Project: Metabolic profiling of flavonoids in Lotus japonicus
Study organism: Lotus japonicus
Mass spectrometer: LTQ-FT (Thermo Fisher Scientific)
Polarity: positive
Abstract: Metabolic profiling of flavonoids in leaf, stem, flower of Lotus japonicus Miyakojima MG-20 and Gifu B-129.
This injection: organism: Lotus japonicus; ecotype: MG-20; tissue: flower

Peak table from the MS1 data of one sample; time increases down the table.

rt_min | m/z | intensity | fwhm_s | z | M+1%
35.83 | 224.1858 | 9.8e3 | 51 | - | -
35.83 | 380.0277 | 8.2e3 | 30 | - | -
35.83 | 1105.7084 | 5.8e3 | 46 | - | -
35.89 | 611.2880 | 2.3e4 | 114 | - | -
35.89 | 260.1129 | 2.1e4 | 39 | - | -
35.89 | 250.2094 | 1.0e4 | 24 | - | -
35.89 | 1121.7328 | 9.0e3 | 88 | - | -
35.89 | 280.9229 | 8.6e3 | 31 | - | -
35.89 | 272.1912 | 6.7e3 | 20 | - | -
35.89 | 562.3603 | 5.7e3 | 141 | - | -
35.89 | 378.0457 | 5.1e3 | 37 | - | -
35.89 | 367.5695 | 4.8e3 | 56 | - | -
35.98 | 413.6310 | 3.2e4 | 16 | - | -
35.98 | 413.6262 | 1.5e4 | 16 | - | -
36.04 | 235.1805 | 4.3e4 | 40 | - | -
36.04 | 711.1769 | 1.8e4 | 15 | - | -
36.04 | 1140.6120 | 5.8e3 | 41 | - | -
36.04 | 224.7378 | 3.3e3 | 43 | - | -
36.10 | 630.2446 | 3.7e4 | 15 | - | -
36.10 | 1146.7549 | 2.1e4 | 55 | 1 | 76
36.10 | 821.4067 | 1.4e4 | 30 | 2 | 50
36.10 | 1123.5487 | 6.4e3 | 19 | - | -
36.10 | 1123.8025 | 6.3e3 | 44 | - | -
36.16 | 540.6127 | 1.8e4 | 19 | - | -
36.16 | 1123.7419 | 1.3e4 | 105 | - | -
36.16 | 249.2038 | 1.2e4 | 21 | - | -
36.16 | 818.9138 | 9.3e3 | 41 | - | -
36.16 | 559.3543 | 6.0e3 | 58 | - | -
36.16 | 203.0942 | 5.8e3 | 53 | - | -
36.16 | 270.1406 | 4.8e3 | 81 | - | -
36.16 | 374.5499 | 4.7e3 | 27 | - | -
36.23 | 428.6363 | 2.6e4 | 21 | 2 | 40
36.23 | 449.1081 | 1.9e4 | 21 | - | -
36.23 | 551.8552 | 1.6e4 | 59 | - | -
36.23 | 405.4589 | 1.4e4 | 87 | - | -
36.23 | 535.2159 | 1.3e4 | 15 | - | -
36.23 | 559.3629 | 1.2e4 | 110 | 2 | 70
36.23 | 285.1698 | 1.2e4 | 14 | - | -
36.23 | 428.6321 | 1.1e4 | 22 | - | -
36.23 | 250.2095 | 1.0e4 | 23 | - | -
36.23 | 259.6208 | 7.8e3 | 25 | - | -
36.23 | 1101.6280 | 7.8e3 | 92 | - | -
36.23 | 285.7605 | 7.3e3 | 15 | - | -
36.23 | 439.6287 | 7.3e3 | 15 | - | -
36.29 | 405.2083 | 1.7e4 | 33 | - | -
36.29 | 429.2121 | 1.4e4 | 25 | - | -
36.29 | 519.2326 | 1.3e4 | 27 | - | -
36.29 | 879.2278 | 7.9e3 | 22 | - | -
36.35 | 487.2151 | 1.2e4 | 17 | - | -
36.35 | 482.2600 | 7.7e3 | 21 | - | -
36.35 | 812.4197 | 7.5e3 | 55 | - | -
36.35 | 367.2379 | 6.2e3 | 37 | - | -
36.35 | 224.9355 | 3.9e3 | 34 | - | -
36.39 | 266.2326 | 4.2e4 | 48 | - | -
36.39 | 260.1129 | 1.7e4 | 53 | - | -
36.39 | 1019.2671 | 1.5e4 | 19 | - | -
36.39 | 647.7823 | 8.6e3 | 23 | - | -
36.39 | 294.2607 | 5.7e3 | 66 | - | -
36.45 | 281.1720 | 7.9e3 | 44 | - | -
36.51 | 1124.6123 | 2.0e4 | 128 | 1 | 43
36.51 | 374.8996 | 1.6e4 | 121 | 3 | 52
36.51 | 551.3422 | 1.1e4 | 48 | - | -
36.51 | 609.2585 | 7.8e3 | 141 | - | -
36.51 | 207.1592 | 7.6e3 | 38 | - | -
36.55 | 1012.1704 | 3.4e4 | 10 | 1 | 71
36.55 | 248.0577 | 3.0e4 | 17 | - | -
36.55 | 505.5947 | 2.5e4 | 10 | - | -
36.55 | 533.0696 | 2.1e4 | 15 | - | -
36.59 | 495.1345 | 1.7e4 | 9 | - | -
36.59 | 258.5484 | 1.7e4 | 15 | - | -
36.59 | 816.9860 | 1.5e4 | 27 | - | -
36.59 | 258.5464 | 1.1e4 | 19 | - | -
36.59 | 333.0568 | 9.6e3 | 16 | - | -
36.62 | 641.1576 | 1.3e4 | 18 | - | -
36.66 | 1176.3093 | 4.0e4 | 11 | 2 | 100
36.66 | 379.0387 | 2.9e4 | 89 | - | -
36.66 | 378.0303 | 2.6e4 | 28 | - | -
36.66 | 289.5914 | 2.3e4 | 20 | 2 | 45
36.66 | 579.1976 | 2.3e4 | 20 | 1 | 48
36.66 | 1110.6663 | 1.2e4 | 61 | - | -
36.66 | 725.1969 | 1.0e4 | 18 | - | -
36.66 | 229.1412 | 7.9e3 | 42 | - | -
36.70 | 235.1805 | 4.2e4 | 39 | - | -
36.70 | 887.2266 | 3.8e4 | 16 | 2 | 98
36.70 | 216.5565 | 1.9e4 | 13 | - | -
36.70 | 216.5551 | 1.3e4 | 16 | - | -
36.70 | 1124.7431 | 1.2e4 | 75 | - | -
36.70 | 1180.2729 | 1.2e4 | 16 | - | -
36.70 | 224.1856 | 1.0e4 | 35 | - | -
36.70 | 305.1425 | 9.0e3 | 25 | - | -
36.74 | 1157.3356 | 3.6e4 | 18 | 1 | 68
36.74 | 362.6151 | 3.4e4 | 11 | 2 | 33
36.74 | 362.6112 | 2.0e4 | 9 | 2 | 57
36.74 | 550.8548 | 2.0e4 | 16 | - | -
36.74 | 589.6599 | 1.9e4 | 13 | 2 | 69
36.74 | 290.5877 | 1.6e4 | 18 | - | -
36.74 | 271.1852 | 1.3e4 | 18 | - | -
36.74 | 433.1031 | 1.1e4 | 32 | - | -
36.74 | 582.1672 | 8.7e3 | 18 | - | -
36.77 | 787.2297 | 2.2e4 | 16 | - | -
